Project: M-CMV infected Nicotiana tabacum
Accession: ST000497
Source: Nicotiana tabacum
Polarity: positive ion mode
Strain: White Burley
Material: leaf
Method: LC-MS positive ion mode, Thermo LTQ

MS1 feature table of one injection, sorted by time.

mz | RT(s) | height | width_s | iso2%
154.9 | 1 | 3.1e5 | 2 | 16
136.9 | 1 | 3.0e5 | 2 | -
150.9 | 1 | 1.9e5 | 2 | -
182.8 | 1 | 1.1e5 | 2 | -
164.9 | 1 | 1.1e5 | 2 | -
262.8 | 32 | 1.1e5 | 6 | -
180.2 | 33 | 1.5e5 | 6 | -
142.9 | 33 | 1.0e5 | 6 | -
177.0 | 33 | 6.7e4 | 6 | -
148.8 | 33 | 5.7e5 | 6 | -
184.6 | 33 | 4.0e5 | 6 | -
146.1 | 33 | 3.6e5 | 7 | -
248.1 | 33 | 7.3e4 | 5 | -
475.1 | 33 | 6.3e4 | 5 | -
120.9 | 34 | 1.1e6 | 6 | -
234.7 | 34 | 8.8e5 | 6 | -
138.2 | 34 | 6.7e5 | 6 | -
123.9 | 34 | 6.5e5 | 6 | -
194.8 | 34 | 5.1e5 | 5 | -
152.0 | 34 | 4.4e5 | 6 | -
164.9 | 34 | 4.1e5 | 6 | -
250.7 | 34 | 3.8e5 | 6 | 17
119.0 | 34 | 2.4e5 | 6 | -
134.9 | 34 | 2.3e5 | 6 | -
220.9 | 34 | 2.3e5 | 5 | -
133.0 | 34 | 1.5e5 | 6 | -
167.8 | 34 | 1.4e5 | 6 | -
236.8 | 34 | 1.4e5 | 7 | -
156.1 | 34 | 1.2e5 | 6 | -
106.0 | 34 | 8.9e4 | 6 | -
363.1 | 34 | 7.1e4 | 4 | -
264.8 | 34 | 6.8e4 | 6 | -
212.6 | 34 | 6.8e4 | 3 | -
180.7 | 34 | 5.9e5 | 6 | -
156.7 | 34 | 2.9e5 | 6 | -
250.0 | 34 | 2.0e5 | 5 | -
138.7 | 35 | 5.0e6 | 6 | 2
122.9 | 35 | 4.7e6 | 6 | -
166.7 | 35 | 4.2e6 | 6 | -
150.8 | 35 | 1.9e6 | 6 | -
136.9 | 35 | 1.1e6 | 6 | -
152.8 | 35 | 9.7e5 | 5 | -
105.0 | 35 | 6.8e5 | 5 | -
124.9 | 35 | 6.6e5 | 6 | -
218.9 | 35 | 6.0e5 | 6 | -
232.8 | 35 | 2.2e5 | 5 | -
219.9 | 35 | 2.2e5 | 6 | -
235.8 | 35 | 1.7e5 | 5 | -
248.8 | 35 | 1.5e5 | 6 | -
178.9 | 35 | 1.3e5 | 6 | -
107.0 | 35 | 1.1e5 | 6 | -
89.1 | 35 | 9.8e4 | 6 | -
147.1 | 35 | 9.3e4 | 6 | -
364.2 | 35 | 8.8e4 | 4 | -
264.1 | 35 | 7.4e4 | 3 | -
246.9 | 35 | 7.4e4 | 6 | -
589.0 | 35 | 7.2e4 | 6 | -
221.9 | 35 | 6.6e4 | 5 | -
134.2 | 35 | 6.4e4 | 6 | -
216.9 | 35 | 8.2e4 | 6 | -
362.4 | 36 | 6.5e4 | 6 | -
194.2 | 36 | 1.5e5 | 6 | -
170.9 | 37 | 1.2e5 | 9 | -
321.1 | 37 | 8.3e4 | 2 | -
337.0 | 37 | 7.0e4 | 2 | -
404.9 | 38 | 8.2e4 | 1 | -
420.8 | 38 | 7.7e4 | 2 | -
488.7 | 38 | 7.6e4 | 2 | -
504.8 | 38 | 7.2e4 | 2 | -
290.9 | 38 | 5.3e5 | 2 | -
207.0 | 38 | 5.2e5 | 2 | 24
168.8 | 38 | 5.0e5 | 2 | -
374.8 | 38 | 1.8e5 | 2 | -
292.9 | 38 | 1.7e5 | 2 | -
542.8 | 38 | 1.5e5 | 2 | -
458.8 | 38 | 1.3e5 | 2 | -
532.7 | 38 | 1.0e5 | 1 | -
534.7 | 38 | 9.6e4 | 2 | -
448.8 | 38 | 8.5e4 | 1 | -
544.8 | 38 | 7.3e4 | 2 | -
376.8 | 38 | 7.0e4 | 2 | -
367.0 | 38 | 6.6e4 | 3 | -
113.0 | 39 | 2.3e5 | 2 | -
280.9 | 39 | 1.9e5 | 1 | -
196.9 | 39 | 1.7e5 | 2 | -
364.8 | 39 | 1.3e5 | 1 | -
114.9 | 39 | 1.2e5 | 2 | -
282.9 | 39 | 1.2e5 | 1 | -
112.0 | 39 | 9.6e4 | 3 | -
199.0 | 39 | 8.8e4 | 2 | -
219.1 | 39 | 5.5e5 | 1 | -
175.1 | 39 | 8.0e4 | 2 | -
189.0 | 39 | 6.5e4 | 1 | -
226.1 | 40 | 1.1e5 | 2 | -
133.1 | 40 | 7.5e4 | 3 | -
225.1 | 40 | 6.9e4 | 2 | -
104.0 | 40 | 2.3e6 | 2 | -
134.0 | 40 | 2.4e5 | 2 | -
147.0 | 40 | 1.6e6 | 2 | -
90.0 | 40 | 6.1e4 | 2 | -
